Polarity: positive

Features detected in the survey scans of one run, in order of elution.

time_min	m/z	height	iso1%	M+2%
2.71	380.840	4.3e1	-	-
2.72	114.961	7.1e1	-	-
2.73	142.992	5.2e1	-	-
2.73	116.962	4.3e1	-	-
2.74	111.019	4.2e1	-	-
2.74	177.055	3.5e1	-	-
2.75	383.843	4.1e1	-	-
2.75	178.989	4.1e1	-	-
2.75	281.052	3.5e1	-	-
2.76	113.965	1.3e2	-	-
2.76	147.934	5.6e1	-	-
2.77	141.960	1.3e2	19	-
2.78	140.995	1.2e2	-	-
2.78	536.030	3.7e1	-	-
2.80	319.131	1.1e2	-	-
2.80	192.142	8.4e1	-	-
2.85	389.049	4.6e1	-	-
2.86	177.039	1.5e2	20	-
2.86	314.180	1.5e2	-	-
2.86	193.017	8.7e1	-	-
2.86	178.036	5.9e1	-	-
2.86	497.975	4.1e1	-	-
2.86	160.975	4.0e1	-	-
2.86	357.068	3.8e1	-	-
2.86	337.112	3.8e1	-	-
2.88	186.971	1.5e2	-	-
2.88	116.955	3.7e1	-	-
2.89	384.837	3.5e1	-	-
2.90	543.127	5.2e1	-	-
2.91	157.975	7.9e1	-	-
2.91	297.080	4.4e1	-	-
2.92	437.021	1.1e2	-	-
2.92	289.993	1.1e2	-	-
2.92	285.989	9.5e1	-	-
2.92	248.970	8.2e1	-	-
2.92	284.996	7.0e1	-	-
2.92	439.019	6.4e1	-	-
2.92	159.970	5.4e1	-	-
2.95	125.966	6.9e1	-	-
2.96	380.840	4.2e1	-	-
